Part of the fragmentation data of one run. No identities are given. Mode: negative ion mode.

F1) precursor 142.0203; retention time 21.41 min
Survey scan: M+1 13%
(59.0133,999)
(60.0166,991)
(78.9587,48)
(80.9630,122)

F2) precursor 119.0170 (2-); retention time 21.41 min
(59.0132,35)
(60.9745,16)
(76.9697,360)
(94.9806,113)
(101.0063,61)
(117.0014,30)
(119.0170,999)

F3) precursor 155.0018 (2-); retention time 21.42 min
(59.0133,40)
(73.0291,41)
(78.9587,351)
(94.0491,65)
(96.9696,999)
(136.9178,197)
(138.0390,56)

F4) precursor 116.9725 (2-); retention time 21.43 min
(59.0133,237)
(73.0291,999)
(99.0088,87)
(99.9258,89)

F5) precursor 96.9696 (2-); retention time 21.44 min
(78.9588,999)
(96.9696,233)

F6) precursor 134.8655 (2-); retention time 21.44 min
(75.0084,6)
(134.8655,999)

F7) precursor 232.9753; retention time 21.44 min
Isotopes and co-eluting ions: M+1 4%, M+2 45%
(59.0133,999)
(188.9857,65)

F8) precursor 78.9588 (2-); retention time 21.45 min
(78.9588,999)

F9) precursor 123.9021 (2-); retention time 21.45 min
(74.1227,6)
(123.9021,999)

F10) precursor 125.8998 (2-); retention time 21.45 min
(71.4564,9)
(125.8999,999)

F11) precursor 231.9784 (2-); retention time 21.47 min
(59.0133,999)
(78.9588,41)
(145.0983,63)
(158.1300,42)
(187.9886,99)
(202.1199,105)

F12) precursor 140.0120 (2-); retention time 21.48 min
(78.9588,999)
(140.0119,89)

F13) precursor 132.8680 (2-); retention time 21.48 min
(71.0135,22)
(72.9927,5)
(115.0037,65)
(132.8679,999)

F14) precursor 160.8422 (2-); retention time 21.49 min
(59.0132,13)
(78.9587,14)
(116.9177,5)
(160.8422,999)

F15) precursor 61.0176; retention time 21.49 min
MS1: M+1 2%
(60.9926,7)
(61.0176,999)

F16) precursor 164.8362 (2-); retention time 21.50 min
(52.1693,6)
(58.5078,6)
(62.9536,6)
(66.7599,8)
(67.4811,6)
(75.5344,7)
(93.0345,13)
(95.6339,6)
(100.0563,8)
(121.0297,15)
(131.2187,8)
(147.7710,8)
(164.8362,999)
(175.5730,8)
(177.5281,9)
(180.7734,6)

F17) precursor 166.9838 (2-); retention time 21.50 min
(138.9525,34)
(148.9732,707)
(166.9839,999)
(184.9946,42)

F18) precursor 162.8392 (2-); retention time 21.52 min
(119.0502,16)
(162.8392,999)

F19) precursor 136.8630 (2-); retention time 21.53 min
(59.0133,24)
(78.9589,26)
(92.9770,30)
(93.0345,16)
(94.9806,20)
(136.8629,999)

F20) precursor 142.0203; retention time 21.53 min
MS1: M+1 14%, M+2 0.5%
(59.0133,993)
(60.0166,999)
(80.9630,140)

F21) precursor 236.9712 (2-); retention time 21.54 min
(59.0133,999)
(79.9570,66)
(133.9681,94)
(177.9582,87)

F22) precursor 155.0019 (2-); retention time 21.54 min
(73.0290,68)
(78.9588,419)
(94.0491,123)
(96.9696,999)
(111.0758,47)
(113.0608,42)
(136.9177,180)
(138.0392,64)

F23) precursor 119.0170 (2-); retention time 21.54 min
(60.9745,31)
(76.9697,363)
(94.9806,136)
(101.0064,38)
(117.0014,16)
(119.0170,999)

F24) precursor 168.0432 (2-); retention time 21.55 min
(78.9588,999)
(168.0433,52)

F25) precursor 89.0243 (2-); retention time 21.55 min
(50.8388,21)
(51.9717,21)
(55.7093,21)
(59.0132,54)
(63.2114,25)
(64.4818,23)
(71.0135,22)
(71.4192,19)
(74.8678,23)
(89.0242,999)
(98.3425,30)
(106.5766,22)

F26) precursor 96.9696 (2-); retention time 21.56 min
(78.9587,999)
(96.9696,224)

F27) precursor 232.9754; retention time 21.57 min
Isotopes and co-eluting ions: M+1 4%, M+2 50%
(59.0133,999)
(188.9857,64)

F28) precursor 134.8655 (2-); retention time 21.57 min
(75.0084,8)
(134.8655,999)

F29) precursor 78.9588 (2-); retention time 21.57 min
(62.9636,5)
(78.9588,999)

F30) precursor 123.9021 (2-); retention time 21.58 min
(123.9021,999)
(124.0074,16)

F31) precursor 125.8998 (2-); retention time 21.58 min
(125.8999,999)

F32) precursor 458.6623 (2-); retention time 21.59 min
(71.0135,313)
(73.0291,277)
(73.0404,241)
(85.0294,172)
(89.0242,255)
(96.0091,305)
(101.0244,704)
(119.0349,283)
(153.0307,260)
(153.0670,172)
(161.0457,211)
(170.0573,222)
(179.0464,786)
(202.0723,203)
(221.0668,478)
(253.0943,999)
(262.0932,218)
(271.1049,515)

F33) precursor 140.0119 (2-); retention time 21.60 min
(78.9588,999)
(140.0119,85)

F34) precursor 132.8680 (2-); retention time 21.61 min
(71.0135,28)
(115.0037,63)
(132.8680,999)

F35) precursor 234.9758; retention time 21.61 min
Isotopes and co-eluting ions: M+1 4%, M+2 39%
(59.0133,999)
(131.9727,83)
(175.9626,79)

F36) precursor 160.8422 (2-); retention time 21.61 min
(59.0132,10)
(99.0451,11)
(160.8423,999)

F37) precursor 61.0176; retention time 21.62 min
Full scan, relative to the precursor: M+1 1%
(60.9926,5)
(61.0176,999)

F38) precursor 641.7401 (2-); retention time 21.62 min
(89.0242,151)
(96.0091,259)
(101.0245,538)
(113.0245,162)
(115.0878,322)
(119.0350,265)
(125.0244,153)
(137.0355,143)
(153.0671,146)
(161.0458,192)
(179.0463,999)
(179.0561,393)
(212.1044,150)
(221.0667,207)
(295.1414,995)
(313.1519,466)
(383.1201,511)
(545.1720,574)

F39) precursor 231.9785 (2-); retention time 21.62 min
(59.0133,999)
(158.1298,40)
(187.9887,86)
(202.1200,81)

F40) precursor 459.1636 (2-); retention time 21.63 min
(71.0134,281)
(73.0292,303)
(73.0403,276)
(85.0293,168)
(89.0242,279)
(91.6330,419)
(96.0091,358)
(101.0245,759)
(119.0350,385)
(153.0306,259)
(153.0671,174)
(161.0455,202)
(170.0575,334)
(179.0463,745)
(202.0726,163)
(221.0668,599)
(253.0941,999)
(271.1049,491)

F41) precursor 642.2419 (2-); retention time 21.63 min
(89.0243,235)
(96.0091,397)
(101.0244,529)
(113.0245,203)
(115.0877,404)
(119.0351,309)
(161.0459,159)
(179.0464,989)
(179.0561,301)
(212.1042,156)
(221.0667,295)
(295.1414,999)
(296.1451,165)
(313.1520,469)
(383.1199,582)
(384.1233,143)
(545.1721,461)
(546.1746,158)

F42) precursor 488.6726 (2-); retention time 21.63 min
(70.7152,122)
(71.0133,152)
(92.4040,153)
(101.0244,495)
(119.0350,193)
(153.0306,126)
(153.0669,130)
(179.0462,597)
(185.6118,132)
(201.2592,136)
(221.0669,465)
(238.4558,128)
(253.0944,999)
(271.1046,582)
(325.3613,147)
(363.0021,135)
(412.7549,145)
(577.5049,151)

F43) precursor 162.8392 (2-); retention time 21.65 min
(119.0503,12)
(162.8393,999)

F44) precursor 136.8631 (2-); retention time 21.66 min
(59.0133,27)
(78.9588,31)
(91.6320,6)
(91.6345,5)
(92.9770,40)
(93.0345,26)
(93.0458,5)
(94.9805,17)
(136.8629,999)

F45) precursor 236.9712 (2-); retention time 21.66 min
(59.0133,999)
(79.9571,74)
(133.9682,78)
(177.9580,83)

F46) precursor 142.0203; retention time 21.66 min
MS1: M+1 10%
(59.0133,999)
(60.0167,906)
(80.9630,111)

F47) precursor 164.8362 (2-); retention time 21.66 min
(51.3067,6)
(51.6930,6)
(71.0879,7)
(71.1990,7)
(72.4518,7)
(79.5201,7)
(79.9876,7)
(93.0346,11)
(96.1104,8)
(99.3444,8)
(99.8448,7)
(101.9994,7)
(109.3847,7)
(121.0295,41)
(129.1554,8)
(135.1488,7)
(144.1380,9)
(164.8362,999)

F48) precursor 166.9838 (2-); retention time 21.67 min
(138.9526,37)
(148.9733,740)
(166.9839,999)
(184.9945,58)

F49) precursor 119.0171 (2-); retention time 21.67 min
(59.0133,13)
(60.9745,14)
(76.9697,289)
(94.9806,113)
(101.0064,34)
(117.0015,13)
(119.0171,999)
(137.0275,14)

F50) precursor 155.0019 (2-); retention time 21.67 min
(78.9587,438)
(94.0491,57)
(96.9696,999)
(136.9177,135)
(138.0390,150)

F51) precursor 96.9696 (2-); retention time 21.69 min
(78.9588,999)
(96.9696,218)

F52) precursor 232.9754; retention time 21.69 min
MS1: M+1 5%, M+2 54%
(59.0133,999)
(188.9857,69)

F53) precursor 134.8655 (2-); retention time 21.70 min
(75.0084,5)
(134.8655,999)

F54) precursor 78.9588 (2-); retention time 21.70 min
(78.9588,999)

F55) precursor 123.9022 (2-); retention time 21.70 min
(74.1212,5)
(123.9022,999)

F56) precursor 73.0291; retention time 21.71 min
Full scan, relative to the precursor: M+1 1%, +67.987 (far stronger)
(65.9166,7)
(73.0292,999)

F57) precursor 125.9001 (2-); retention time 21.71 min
(125.8999,999)

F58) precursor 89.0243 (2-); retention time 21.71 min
(55.2076,21)
(59.0133,26)
(66.9464,21)
(71.0135,37)
(72.5950,20)
(89.0243,999)
(95.2198,25)
(100.0993,22)
(102.6744,23)

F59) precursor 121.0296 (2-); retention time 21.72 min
(56.4009,11)
(56.8859,10)
(60.4948,13)
(61.7966,11)
(63.3276,10)
(66.7497,11)
(69.2259,12)
(75.4971,11)
(89.9996,13)
(93.0345,24)
(102.9568,12)
(109.2308,11)
(110.2612,14)
(116.3250,13)
(121.0296,999)
(137.3542,14)

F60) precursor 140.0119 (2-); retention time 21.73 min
(78.9588,999)
(140.0120,97)

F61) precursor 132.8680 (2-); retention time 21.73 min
(63.5882,6)
(71.0134,22)
(115.0038,51)
(132.8680,999)

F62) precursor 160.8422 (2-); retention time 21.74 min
(78.9587,8)
(160.8423,999)

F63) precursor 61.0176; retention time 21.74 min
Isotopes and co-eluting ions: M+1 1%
(61.0176,999)

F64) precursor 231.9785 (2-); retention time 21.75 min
(59.0133,999)
(187.9888,105)
(202.1198,46)

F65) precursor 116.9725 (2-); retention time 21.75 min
(59.0133,293)
(71.0498,118)
(73.0292,999)
(99.0087,124)
(99.9257,40)

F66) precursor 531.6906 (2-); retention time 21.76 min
(89.0243,423)
(96.0092,420)
(101.0244,652)
(113.0245,127)
(119.0352,222)
(153.0307,179)
(161.0457,189)
(179.0465,999)
(179.0562,235)
(221.0667,392)
(253.0937,900)
(262.0940,161)
(271.1048,409)
(348.1297,194)
(501.6057,126)
(664.1213,127)
(687.5479,146)
(712.1442,152)

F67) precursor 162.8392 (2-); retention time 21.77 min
(119.0503,9)
(162.8393,999)

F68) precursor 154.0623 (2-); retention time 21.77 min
(67.0297,28)
(72.0087,43)
(78.9587,142)
(80.0377,32)
(81.0455,34)
(93.0457,344)
(96.9696,29)
(108.0568,51)
(109.0407,40)
(110.0724,120)
(112.0405,14)
(136.0516,83)
(137.0357,284)
(154.0623,999)

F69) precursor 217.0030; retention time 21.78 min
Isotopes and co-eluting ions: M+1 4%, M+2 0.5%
(59.0133,999)
(78.9587,46)
(96.9695,52)
(174.9926,466)
(217.0033,78)

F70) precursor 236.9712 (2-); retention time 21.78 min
(59.0133,999)
(79.9570,41)
(133.9683,64)
(177.9581,61)

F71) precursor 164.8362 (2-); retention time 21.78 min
(75.0083,6)
(77.2088,5)
(93.0344,13)
(97.1762,5)
(121.0296,25)
(125.7507,6)
(133.1525,6)
(164.8362,999)
(172.4326,6)
(172.8390,7)

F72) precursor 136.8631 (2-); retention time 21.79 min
(59.0133,22)
(78.9587,19)
(92.9771,25)
(93.0345,12)
(94.9805,5)
(136.8629,999)

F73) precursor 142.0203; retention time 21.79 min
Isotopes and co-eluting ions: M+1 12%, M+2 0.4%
(59.0133,989)
(60.0166,999)
(78.9588,63)
(80.9630,92)

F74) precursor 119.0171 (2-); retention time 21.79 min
(59.0132,16)
(73.0290,16)
(76.9697,369)
(94.9806,132)
(101.0065,52)
(117.0014,37)
(119.0171,999)
(137.0277,18)

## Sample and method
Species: Mus musculus
Acquired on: Thermo Exactive Plus Orbitrap
Study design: Mouse bone marrow-derived macrophages were stimulated with LPS, cystine starvation, or both to study a lytic cell death driven by innate immune signaling and metabolic disruption. Polar metabolites were profiled by untargeted HILIC LC-MS in positive and negative modes.
Time: 9 h
Method: HILIC, negative mode
Genotype: wild type
Material: bone marrow-derived macrophages
Treatment: cystine starvation plus LPS
Project: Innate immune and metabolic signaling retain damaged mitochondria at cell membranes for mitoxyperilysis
